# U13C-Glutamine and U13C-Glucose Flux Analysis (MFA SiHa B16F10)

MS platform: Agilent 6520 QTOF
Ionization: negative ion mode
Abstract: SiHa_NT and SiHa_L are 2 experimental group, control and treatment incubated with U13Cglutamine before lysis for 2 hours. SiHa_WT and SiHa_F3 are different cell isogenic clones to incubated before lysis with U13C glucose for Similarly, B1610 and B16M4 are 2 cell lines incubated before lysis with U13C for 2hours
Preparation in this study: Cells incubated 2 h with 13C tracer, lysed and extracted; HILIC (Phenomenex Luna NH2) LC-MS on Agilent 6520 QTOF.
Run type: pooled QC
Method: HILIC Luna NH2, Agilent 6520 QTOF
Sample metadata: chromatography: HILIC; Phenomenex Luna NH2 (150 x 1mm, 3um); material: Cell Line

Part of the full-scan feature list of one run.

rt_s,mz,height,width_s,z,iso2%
1718,275.892,1.4e3,10,-,-
1718,356.010,1.3e3,11,-,-
1719,318.897,4.2e3,12,-,-
1719,416.884,1.8e3,11,-,-
1719,334.152,1.3e3,8,-,-
1719,157.133,1.2e3,11,-,-
1720,265.015,1.8e3,11,-,-
1720,270.892,1.7e3,9,-,-
1720,358.007,1.5e3,10,-,-
1720,444.973,1.3e3,15,-,-
1720,514.956,1.2e3,12,-,-
1721,306.087,3.0e3,12,-,-
1721,367.252,2.9e3,12,-,-
1721,354.867,1.6e3,11,-,-
1721,235.191,1.6e3,11,-,-
1721,435.981,1.4e3,12,-,-
1721,361.201,1.4e3,8,-,-
1721,291.113,1.4e3,6,-,-
1721,317.901,1.2e3,11,-,-
1721,441.142,1.2e3,11,-,-
1722,194.946,3.4e3,7,-,-
1722,436.979,3.4e3,11,-,-
1722,285.059,3.2e3,11,-,-
1722,257.935,2.8e3,12,-,-
1722,174.069,2.7e3,11,-,-
1722,193.065,2.7e3,6,-,-
1722,259.932,2.5e3,11,-,-
1722,331.003,2.0e3,11,-,-
1722,442.879,1.7e3,15,-,-
1722,288.920,1.6e3,12,-,-
1722,233.057,1.5e3,6,-,-
1722,318.159,1.3e3,10,-,-
1722,276.892,1.2e3,5,-,-
1723,285.107,4.1e3,12,-,-
1723,248.982,3.7e3,11,-,-
1723,329.297,3.6e3,12,-,-
1723,208.080,2.7e3,12,-,-
1723,116.971,1.6e3,12,-,-
1723,448.995,1.5e3,12,-,-
1723,334.155,1.5e3,7,-,-
1723,367.366,1.3e3,14,-,-
1723,502.845,1.2e3,17,-,-
1724,286.922,3.3e3,12,-,-
1724,659.202,2.7e3,45,-,-
1724,177.047,2.2e3,12,-,-
1724,255.243,1.8e3,12,-,-
1724,656.799,1.4e3,12,-,-
1724,379.920,1.2e3,11,-,-
1725,602.240,1.6e3,24,-,-
1725,501.847,1.6e3,13,-,-
1725,763.175,1.3e3,35,1,49
1726,635.211,4.2e3,34,1,65
1727,333.269,1.9e3,15,-,-
1727,390.967,1.4e3,29,-,-
1727,261.130,1.2e3,33,-,-
1728,234.923,3.7e3,111,-,-
1728,535.809,3.2e3,51,-,-
1728,477.841,2.2e3,64,-,-
1728,354.856,1.7e3,57,-,-
1728,138.936,1.6e3,62,-,-
1728,319.890,1.4e3,18,-,-
1729,448.988,1.5e3,27,1,-
1730,294.890,3.9e3,73,1,-
1730,257.925,3.1e3,117,-,-
1730,306.077,2.7e3,76,-,-
1730,177.040,2.6e3,30,-,-
1730,192.071,1.7e3,24,-,-
1730,266.152,1.4e3,28,-,-
1730,705.997,1.3e3,9,-,-
1731,601.234,4.2e3,12,-,-
1731,659.200,2.8e3,30,1,36
1731,270.882,1.9e3,81,-,-
1731,260.920,1.8e3,23,-,-
1731,263.102,1.5e3,11,-,-
1731,372.868,1.5e3,55,-,-
1731,196.997,1.4e3,7,-,-
1732,536.808,2.4e3,69,-,-
1732,410.248,1.8e3,17,-,-
1732,594.779,1.5e3,52,-,-
1733,211.078,2.6e3,65,-,-
1733,288.911,1.9e3,27,-,-
1733,295.159,1.2e3,17,-,-
1734,500.840,3.6e3,109,1,-
1734,577.820,2.1e3,81,-,-
1734,137.937,1.7e3,136,-,-
1734,235.182,1.6e3,88,-,-
1734,249.029,1.5e3,8,-,-
1734,432.261,1.4e3,45,-,-
1734,233.052,1.4e3,11,-,-
1735,285.048,3.8e3,133,-,-
1735,439.877,2.9e3,155,-,-
1735,371.869,1.9e3,53,-,-
1735,399.861,1.8e3,13,-,-
1735,345.015,1.5e3,48,-,-
1735,270.937,1.3e3,25,-,-
1736,434.972,3.5e3,167,-,-
1736,436.970,3.1e3,159,-,-
1736,538.949,1.5e3,46,1,-
1737,264.008,2.9e3,103,-,-
1737,339.897,2.2e3,115,-,-
1737,275.882,1.4e3,42,-,-
1737,168.965,1.2e3,104,-,-
1738,353.858,1.7e3,54,-,-
1738,533.812,1.6e3,56,-,-
1740,441.873,2.5e3,114,-,-
1740,416.874,2.1e3,79,-,-
1740,499.844,1.7e3,78,-,-
1740,361.190,1.3e3,42,-,-
1741,416.268,1.5e3,41,-,-
1741,291.099,1.4e3,30,-,-
1741,490.803,1.3e3,35,-,-
1741,196.995,1.2e3,16,-,-
1741,254.908,1.2e3,47,-,-
1742,253.022,3.2e3,118,1,-
1742,193.058,2.4e3,9,-,-
1742,350.916,1.3e3,31,-,-
1742,290.060,1.2e3,59,-,-
1743,174.060,3.0e3,151,-,-
1743,265.004,1.9e3,58,-,-
1744,579.816,2.1e3,70,-,-
1744,272.882,1.3e3,22,-,-
1744,514.949,1.2e3,33,-,-
1745,195.034,2.8e3,110,-,-
1745,272.101,1.2e3,28,-,-
1746,334.146,1.4e3,49,-,-
1746,325.026,1.3e3,15,-,-
1747,918.520,2.6e3,91,-,-
1747,455.836,2.2e3,72,-,-
1747,209.069,1.3e3,26,-,-
1748,499.848,1.3e3,10,-,-
1749,861.547,1.4e3,12,1,-
1751,379.910,1.3e3,92,-,-
1752,996.497,1.4e3,85,-,-
1752,202.055,1.2e3,58,-,-
1753,192.905,1.6e3,102,-,-
1754,318.150,1.6e3,129,-,-
1756,311.904,2.3e3,61,-,-
1756,249.026,1.5e3,12,-,-
1757,196.907,1.8e3,103,-,-
1758,194.935,3.3e3,28,-,-
1759,746.560,2.7e3,97,-,-
1759,885.548,2.1e3,27,1,-
1759,233.046,1.6e3,17,-,-
1760,330.992,2.2e3,77,-,-
1761,494.946,1.8e3,42,-,-
1761,538.947,1.6e3,192,-,-
1761,263.104,1.3e3,8,-,-
1762,919.522,1.4e3,59,-,-
1763,186.974,2.8e3,172,-,-
1763,390.966,1.3e3,39,-,-
1764,227.202,2.4e3,79,-,-
1765,325.027,1.2e3,13,-,-
1766,288.912,2.1e3,47,-,-
1766,192.070,1.8e3,155,-,-
1767,465.148,1.3e3,7,-,-
1767,270.940,1.3e3,20,-,-
1768,773.537,1.2e3,30,-,-
1769,194.937,3.0e3,9,-,-
1769,209.069,1.5e3,24,-,-
1770,254.905,1.3e3,12,-,-
1770,295.158,1.2e3,31,-,-
1771,196.994,1.6e3,15,-,-
1773,260.920,1.4e3,99,-,-
1774,747.550,1.6e3,41,-,-
1774,771.573,1.3e3,120,-,-
1774,261.127,1.3e3,32,-,-
1775,297.030,1.3e3,59,-,-
1775,277.121,1.2e3,53,-,-
1776,286.913,3.8e3,175,-,-
1776,330.292,2.1e3,59,-,-
1776,157.124,1.4e3,61,-,-
1776,778.574,1.2e3,112,1,-
1780,345.012,1.3e3,10,-,-
1780,272.886,1.3e3,19,-,-
1782,233.046,1.6e3,19,-,-
1783,194.936,3.3e3,104,-,-
1784,288.915,1.3e3,14,-,-
1784,196.996,1.2e3,78,-,-
1785,444.966,1.5e3,96,-,-
1786,249.029,1.9e3,27,-,-
1787,233.049,1.5e3,9,-,-
1788,291.101,1.3e3,20,-,-
1789,494.948,1.6e3,57,-,-
1790,413.865,1.7e3,31,-,-
1791,254.906,1.2e3,60,-,-
1794,255.234,2.5e3,282,-,-
1794,371.873,1.2e3,8,-,-
1796,289.059,4.1e3,129,-,-
1796,177.040,2.5e3,43,-,-
1796,520.844,1.5e3,13,-,-
1796,752.567,1.5e3,14,-,-
1797,192.903,1.4e3,19,-,-
1798,332.270,1.6e3,9,-,-
1799,770.570,2.7e3,129,-,-
1799,380.974,1.3e3,8,-,-
1800,210.926,3.5e3,96,-,-
1800,325.029,1.9e3,9,-,-
1800,820.601,1.7e3,9,1,-
1801,457.832,2.3e3,67,-,-
1801,345.015,1.5e3,38,-,-
